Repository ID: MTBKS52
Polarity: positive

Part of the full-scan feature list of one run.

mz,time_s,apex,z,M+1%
666.809,1059,2.9e1,-,-
746.721,1059,2.4e1,-,-
1127.775,1059,2.1e1,-,-
1042.780,1059,7.7e1,-,-
265.957,1059,7.0e1,-,-
686.622,1059,4.5e1,-,-
1314.715,1059,3.7e1,-,-
1013.801,1059,2.8e1,-,-
537.899,1059,2.8e1,-,-
1382.694,1059,2.8e1,-,-
635.853,1059,2.2e1,-,-
605.557,1060,5.4e1,-,-
631.573,1060,3.7e1,-,-
639.641,1060,3.4e1,-,-
673.867,1060,3.3e1,-,-
530.818,1060,2.3e1,-,-
515.879,1060,1.9e1,-,-
638.625,1060,6.8e1,-,-
605.881,1060,5.4e1,-,-
469.916,1060,5.1e1,-,-
694.484,1060,3.3e1,-,-
735.769,1060,1.9e1,-,-
497.479,1060,1.9e1,-,-
516.437,1060,1.8e1,-,-
974.781,1061,8.1e1,-,-
589.530,1061,4.4e1,-,-
705.687,1061,3.8e1,-,-
587.508,1061,3.5e1,-,-
659.603,1061,3.2e1,-,-
676.650,1061,7.6e1,-,-
413.267,1061,4.5e1,-,-
802.767,1061,4.0e1,-,-
583.599,1061,3.2e1,-,-
541.548,1061,2.9e1,-,-
742.696,1061,2.5e1,-,-
242.919,1061,2.3e1,-,-
503.417,1061,1.9e1,-,-
562.516,1062,7.8e1,-,-
644.587,1062,6.4e1,1,66
688.666,1062,5.3e1,-,-
600.530,1062,5.0e1,-,-
690.671,1062,4.4e1,-,-
712.662,1062,4.2e1,-,-
870.753,1062,4.1e1,-,-
535.484,1062,3.6e1,-,-
401.923,1062,3.2e1,-,-
621.596,1062,6.5e1,-,-
595.582,1062,6.1e1,-,-
496.479,1062,3.9e1,-,-
635.877,1062,2.3e1,-,-
571.488,1062,2.3e1,-,-
724.643,1062,1.9e1,-,-
143.068,1062,1.8e1,-,-
579.540,1063,7.6e1,-,-
565.540,1063,5.4e1,-,-
469.909,1063,4.5e1,-,-
670.602,1063,4.4e1,-,-
586.514,1063,4.2e1,-,-
598.600,1063,4.1e1,-,-
682.609,1063,3.5e1,-,-
544.466,1063,3.2e1,-,-
486.249,1063,2.5e1,-,-
583.865,1063,2.1e1,-,-
1217.712,1063,1.9e1,-,-
548.510,1063,6.5e1,-,-
619.579,1063,5.5e1,-,-
565.525,1063,5.2e1,-,-
484.479,1063,3.8e1,-,-
720.702,1063,2.6e1,-,-
243.938,1063,1.8e1,-,-
684.617,1064,4.6e1,-,-
670.616,1064,4.5e1,-,-
677.660,1064,3.9e1,-,-
615.552,1064,3.1e1,-,-
545.455,1064,3.1e1,-,-
717.676,1064,2.1e1,-,-
638.636,1065,7.4e1,-,-
593.559,1065,6.2e1,-,-
561.499,1065,5.2e1,-,-
906.793,1065,4.5e1,-,-
631.577,1065,4.5e1,-,-
549.500,1065,4.4e1,-,-
617.563,1065,4.4e1,-,-
556.471,1065,2.9e1,-,-
129.983,1065,2.8e1,-,-
482.463,1065,2.8e1,-,-
650.637,1065,8.3e1,-,-
550.516,1065,8.2e1,-,-
674.640,1065,7.1e1,-,-
664.652,1065,6.7e1,-,-
658.609,1065,6.3e1,-,-
633.585,1065,6.0e1,-,-
609.598,1065,5.9e1,-,-
567.550,1065,5.3e1,-,-
560.504,1065,5.3e1,-,-
563.518,1065,5.1e1,-,-
706.696,1065,3.9e1,-,-
521.476,1065,3.2e1,-,-
923.775,1065,2.5e1,-,-
746.712,1065,1.8e1,-,-
468.452,1065,1.7e1,-,-
616.568,1066,6.8e1,-,-
676.662,1066,6.6e1,-,-
265.955,1066,6.4e1,-,-
649.644,1066,6.0e1,-,-
678.673,1066,5.3e1,-,-
642.577,1066,4.8e1,-,-
508.465,1066,4.6e1,-,-
532.470,1066,4.2e1,-,-
714.674,1066,3.2e1,-,-
652.656,1066,8.0e1,-,-
630.582,1066,6.9e1,-,-
524.503,1066,6.5e1,-,-
512.501,1066,5.2e1,-,-
577.538,1066,5.0e1,-,-
542.544,1066,4.1e1,-,-
643.574,1066,3.8e1,-,-
558.482,1066,3.4e1,-,-
657.591,1066,3.4e1,-,-
698.642,1066,3.3e1,-,-
506.460,1066,3.3e1,-,-
559.479,1066,2.9e1,-,-
536.504,1067,6.2e1,-,-
526.519,1067,6.0e1,-,-
581.573,1067,5.3e1,-,-
661.620,1067,4.6e1,-,-
520.470,1067,4.0e1,-,-
637.630,1067,5.2e1,-,-
511.495,1067,2.7e1,-,-
692.680,1068,5.7e1,-,-
651.630,1068,5.5e1,-,-
601.529,1068,4.1e1,-,-
518.459,1068,3.2e1,-,-
492.431,1068,3.1e1,-,-
663.639,1068,4.3e1,-,-
455.778,1069,4.5e1,-,-
107.959,1069,6.3e1,-,-
103.504,1069,5.5e1,-,-
439.791,1069,3.7e1,-,-
201.973,1070,8.3e1,-,-
467.263,1070,7.8e1,-,-
375.783,1070,5.3e1,-,-
139.920,1070,4.3e1,-,-
239.233,1070,3.8e1,-,-
416.786,1070,4.6e1,-,-
169.974,1071,6.9e1,-,-
142.961,1071,6.8e1,-,-
159.963,1071,5.9e1,-,-
145.924,1071,4.8e1,-,-
391.769,1071,2.4e1,-,-
213.884,1072,4.8e1,-,-
358.805,1072,4.7e1,-,-
110.519,1072,3.2e1,-,-
108.957,1072,2.4e1,-,-
112.958,1072,6.1e1,-,-
163.991,1072,2.8e1,-,-
109.020,1072,1.7e1,-,-
138.982,1073,2.6e1,-,-
133.928,1073,6.5e1,-,-
293.850,1073,4.8e1,-,-
253.893,1073,2.8e1,-,-
479.712,1073,1.7e1,-,-
174.948,1074,5.3e1,-,-
294.857,1074,3.8e1,-,-
129.948,1074,3.1e1,-,-
112.956,1074,6.4e1,-,-
320.871,1074,4.9e1,-,-
295.870,1075,2.3e1,-,-
159.963,1075,8.4e1,-,-
171.992,1075,7.4e1,-,-
114.964,1075,7.4e1,-,-
408.777,1075,7.3e1,-,-
453.768,1075,6.6e1,-,-
145.928,1075,5.0e1,-,-
304.879,1075,4.4e1,-,-
156.963,1075,4.3e1,-,-
127.963,1075,2.7e1,-,-
124.952,1075,2.0e1,-,-
404.773,1075,1.8e1,-,-
246.858,1076,7.3e1,-,-
300.891,1076,3.9e1,-,-
363.782,1076,3.4e1,-,-
263.861,1076,3.4e1,-,-
262.862,1076,2.9e1,-,-
176.966,1076,2.8e1,-,-
256.885,1076,2.6e1,-,-
143.959,1076,4.2e1,-,-
110.516,1076,3.3e1,-,-
117.931,1076,3.1e1,-,-
146.975,1077,3.8e1,-,-
144.981,1077,5.4e1,-,-
350.859,1077,2.8e1,-,-
100.508,1077,2.1e1,-,-
127.452,1077,2.1e1,-,-
405.784,1077,1.7e1,-,-
338.834,1078,5.7e1,-,-
309.838,1078,3.4e1,-,-
455.759,1078,2.4e1,-,-
187.952,1078,1.9e1,-,-
185.916,1078,2.3e1,-,-
